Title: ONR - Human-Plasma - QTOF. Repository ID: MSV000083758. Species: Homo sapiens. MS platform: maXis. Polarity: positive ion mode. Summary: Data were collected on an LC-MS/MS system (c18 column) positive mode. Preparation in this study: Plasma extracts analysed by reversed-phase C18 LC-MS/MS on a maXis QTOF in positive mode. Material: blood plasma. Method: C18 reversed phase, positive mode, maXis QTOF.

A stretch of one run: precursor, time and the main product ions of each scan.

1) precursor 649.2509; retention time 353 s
205.095 4
255.113 4
299.140 100
300.144 18
301.120 4
301.148 4
326.128 6
327.129 5
428.156 6
649.245 11

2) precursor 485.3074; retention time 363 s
81.070 4
485.308 100

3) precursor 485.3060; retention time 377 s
124.991 4
143.003 5
410.005 4
483.292 13
485.309 100

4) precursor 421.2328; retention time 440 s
123.113 3
141.089 4
146.982 32
203.047 3
221.054 19
321.144 46
322.145 7
419.183 100
421.233 60

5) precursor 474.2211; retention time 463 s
140.037 100
141.040 5

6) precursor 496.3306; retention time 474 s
343.221 4
389.250 4
493.277 5
494.324 7
496.330 100

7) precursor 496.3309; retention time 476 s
179.069 4
277.221 4
343.224 4
355.214 8
493.272 6
496.332 100

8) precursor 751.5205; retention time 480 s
133.085 3
343.221 3
751.520 100

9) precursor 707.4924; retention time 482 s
197.080 1
425.225 1
707.492 100

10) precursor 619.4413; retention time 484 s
289.944 3
311.948 2
331.956 5
333.949 2
349.967 2
351.964 5
352.947 2
391.972 2
393.970 12
413.980 5
415.972 6
416.960 2
455.987 10
457.987 2
475.992 9
477.989 20
478.994 2
540.008 52
541.018 3
558.017 15
619.440 100

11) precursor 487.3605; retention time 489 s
263.048 18
264.052 5
319.110 41
320.112 8
375.173 62
376.177 12
413.340 2
431.233 9
432.239 4
487.361 100

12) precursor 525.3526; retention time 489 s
319.105 3
375.174 5
376.184 4
522.418 3
522.599 11
522.845 3
523.606 3
525.351 100

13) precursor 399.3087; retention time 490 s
121.105 3
311.299 5
343.224 15
344.230 3
399.309 100

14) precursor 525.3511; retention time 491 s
97.066 2
273.181 4
361.240 2
375.175 3
431.229 2
449.288 2
469.324 3
487.339 2
522.602 8
523.290 3
523.602 4
525.350 100

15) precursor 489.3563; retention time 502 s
137.061 6
263.046 5
375.175 6
377.198 6
487.361 12
489.356 100

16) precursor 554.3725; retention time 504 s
283.261 3
550.629 4
551.635 25
552.634 11
554.372 100

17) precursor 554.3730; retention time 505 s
162.997 1
203.028 1
519.308 1
550.635 1
551.635 16
552.633 4
554.372 100

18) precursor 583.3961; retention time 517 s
299.142 3
389.251 2
581.367 7
583.393 100

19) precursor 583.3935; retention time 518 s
80.948 3
138.907 1
196.867 1
583.393 100

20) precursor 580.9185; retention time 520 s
389.246 100

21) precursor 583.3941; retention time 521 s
123.045 1
162.998 1
389.251 1
447.295 1
581.372 1
583.394 100

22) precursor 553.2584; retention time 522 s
298.345 5
550.631 100
551.635 46
553.257 69

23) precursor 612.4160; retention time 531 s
283.267 5
311.300 1
612.416 100

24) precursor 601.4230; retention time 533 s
117.092 15
137.057 11
138.066 10
139.073 12
140.069 16
175.131 13
197.078 25
197.112 10
209.078 21
223.097 15
225.072 10
233.174 15
239.090 11
267.123 11
297.129 10
301.212 100
302.215 23
313.202 23
327.139 11
331.207 24
343.222 35
344.227 16
359.213 19
371.238 14
389.253 71
390.258 17
429.276 11
447.292 83
448.310 16
505.337 52
506.342 17
563.378 29
564.386 17
599.303 16
599.342 12
599.402 13

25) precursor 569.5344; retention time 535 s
113.078 7
117.036 10
123.044 9
169.049 5
193.084 6
197.079 6
209.080 10
211.093 9
223.097 5
255.132 5
281.136 6
293.136 5
307.156 6
311.299 10
317.248 7
551.516 13
552.523 9
566.619 19
567.618 7
569.534 100

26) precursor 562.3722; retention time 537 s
181.082 4
282.279 9
310.311 7
559.134 6
559.419 17
559.537 4
560.423 4
562.369 100

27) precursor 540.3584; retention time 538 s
107.083 8
133.087 6
137.060 5
209.072 6
223.064 15
224.067 7
225.047 6
256.268 10
267.004 5
281.049 10
282.279 18
285.007 5
286.014 6
299.061 17
355.072 24
356.068 13
357.066 12
372.106 6
537.343 5
540.358 100

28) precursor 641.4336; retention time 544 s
123.043 3
140.069 2
283.264 17
311.294 6
312.302 4
638.624 3
641.436 100

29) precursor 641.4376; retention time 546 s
184.073 2
283.266 5
311.298 5
312.294 1
389.256 1
638.615 2
641.437 100

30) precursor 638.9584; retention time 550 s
97.066 17
113.059 19
123.042 33
181.081 18
184.894 18
223.096 21
283.263 100
284.269 35
311.293 93
312.298 23
352.172 16
389.250 19
447.301 25
